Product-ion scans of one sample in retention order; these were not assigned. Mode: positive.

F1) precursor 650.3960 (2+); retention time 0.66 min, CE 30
peak_mz: 177.113, 195.124, 269.364, 283.176, 436.097, 560.352, 676.496, 1295.175
Intensity: 100, 49, 33, 49, 40, 38, 40, 44

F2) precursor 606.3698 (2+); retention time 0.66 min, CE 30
peak_mz: 131.369, 133.086, 177.112, 184.074, 275.584, 325.855
Intensity: 16, 100, 24, 37, 14, 15

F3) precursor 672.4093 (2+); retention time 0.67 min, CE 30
peak_mz: 155.070, 177.113, 199.096, 222.303, 270.408, 666.449, 974.988
Intensity: 31, 100, 30, 29, 30, 32, 34

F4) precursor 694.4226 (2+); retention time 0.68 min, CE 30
peak_mz: 177.110, 184.073, 195.125, 356.976, 692.295, 784.252, 792.150
Intensity: 62, 100, 57, 52, 56, 57, 58

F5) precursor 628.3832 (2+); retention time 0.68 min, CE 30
peak_mz: 133.086, 144.320, 177.111, 214.156, 620.056, 969.523
Intensity: 100, 20, 20, 62, 20, 21

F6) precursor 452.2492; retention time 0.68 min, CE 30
peak_mz: 50.998, 60.081, 102.128, 116.077, 119.030, 165.139, 298.202, 336.089
Intensity: 31, 37, 49, 33, 34, 31, 100, 31

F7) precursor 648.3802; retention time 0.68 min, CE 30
peak_mz: 86.096, 89.060, 102.127, 133.086, 177.113, 196.932, 272.190, 273.189, 447.132
Intensity: 34, 100, 37, 79, 32, 32, 36, 28, 28

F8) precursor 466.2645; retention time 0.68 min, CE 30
peak_mz: 86.047, 117.028, 123.117, 196.071, 253.129
Intensity: 13, 14, 33, 24, 100

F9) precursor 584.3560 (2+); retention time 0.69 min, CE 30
peak_mz: 133.086, 169.133, 169.170, 170.154, 170.172, 171.150, 177.113, 213.502, 260.853, 386.459
Intensity: 53, 30, 100, 62, 19, 39, 22, 14, 15, 15

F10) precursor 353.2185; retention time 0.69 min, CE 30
peak_mz: 67.949, 196.071, 213.098, 253.129, 353.218
Intensity: 18, 39, 42, 100, 87

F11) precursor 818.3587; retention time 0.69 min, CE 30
peak_mz: 113.059, 173.097, 184.072, 258.184, 307.991, 651.735
Intensity: 100, 12, 52, 10, 11, 11

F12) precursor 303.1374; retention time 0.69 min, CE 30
peak_mz: 60.081, 102.091, 102.128, 303.138
Intensity: 44, 48, 42, 100

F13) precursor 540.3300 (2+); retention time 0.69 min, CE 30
peak_mz: 125.107, 127.123, 133.086, 148.791, 182.444, 327.205, 486.341, 500.567
Intensity: 25, 100, 13, 8, 10, 13, 9, 8

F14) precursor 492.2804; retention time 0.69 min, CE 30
peak_mz: 60.081, 113.867, 118.122, 120.983, 178.098
Intensity: 100, 35, 52, 36, 36

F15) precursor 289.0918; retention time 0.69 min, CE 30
peak_mz: 60.081, 102.127, 106.086, 157.830, 273.211
Intensity: 84, 100, 92, 38, 43

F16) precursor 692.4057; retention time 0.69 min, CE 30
peak_mz: 89.060, 133.086, 155.071, 177.113, 184.073, 242.058, 244.306, 500.111
Intensity: 78, 82, 41, 47, 100, 33, 36, 36

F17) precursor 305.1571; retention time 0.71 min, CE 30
peak_mz: 52.303, 86.561, 117.913, 140.669, 305.159
Intensity: 1, 1, 1, 1, 100

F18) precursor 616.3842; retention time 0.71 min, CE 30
peak_mz: 102.127, 109.101, 111.081, 149.133, 167.143, 184.073, 202.180, 261.777, 386.348, 388.187
Intensity: 3, 3, 3, 5, 9, 4, 100, 4, 3, 4

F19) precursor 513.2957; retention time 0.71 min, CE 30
peak_mz: 99.091, 100.112, 119.085
Intensity: 100, 14, 3

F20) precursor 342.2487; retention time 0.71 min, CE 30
peak_mz: 60.081, 96.922, 102.128
Intensity: 100, 22, 24

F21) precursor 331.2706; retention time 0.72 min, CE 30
peak_mz: 60.081, 97.967, 102.128, 124.902
Intensity: 60, 28, 100, 28

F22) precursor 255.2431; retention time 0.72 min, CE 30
peak_mz: 96.056, 104.992, 155.118, 156.139, 168.077, 233.880, 237.194, 255.244
Intensity: 5, 12, 7, 7, 7, 4, 10, 100

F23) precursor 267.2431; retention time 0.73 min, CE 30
peak_mz: 59.049, 60.081, 62.982, 65.883, 80.009, 100.112, 103.075, 249.232, 267.243
Intensity: 5, 5, 4, 2, 2, 2, 4, 6, 100

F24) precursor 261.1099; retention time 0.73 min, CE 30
peak_mz: 84.955, 96.922, 102.091, 176.145
Intensity: 11, 100, 15, 13

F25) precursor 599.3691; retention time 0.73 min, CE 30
peak_mz: 167.154, 185.130, 185.165, 185.186, 192.953
Intensity: 6, 11, 100, 5, 5

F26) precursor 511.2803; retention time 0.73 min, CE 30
peak_mz: 97.076, 125.111, 363.229, 384.401, 429.133
Intensity: 100, 4, 5, 5, 5

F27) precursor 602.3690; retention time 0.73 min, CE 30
peak_mz: 129.091, 184.001, 188.165, 213.902, 438.198
Intensity: 41, 9, 100, 9, 13

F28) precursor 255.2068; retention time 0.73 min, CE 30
peak_mz: 71.895, 104.992, 156.139, 237.194, 255.207
Intensity: 10, 23, 16, 16, 100

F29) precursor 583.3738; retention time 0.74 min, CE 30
peak_mz: 158.084, 169.134, 169.170, 170.153, 347.931
Intensity: 12, 76, 100, 15, 13

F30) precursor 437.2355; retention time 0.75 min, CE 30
peak_mz: 303.119
Intensity: 100

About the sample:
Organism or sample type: Caenorhabditis elegans
MS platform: Thermo Orbitrap ID-X Tribrid
Run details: method: positive mode lipidomics, C18; material: whole worms (day 1 adults); genotype: wild type; medium: NGM plates with OP50, 51 mM NaCl; time: day 1 adult; chromatography: Reversed phase; Thermo Accucore Vanquish C18+ UHPLC (100 x 2.1mm, 1.5um)
Dataset: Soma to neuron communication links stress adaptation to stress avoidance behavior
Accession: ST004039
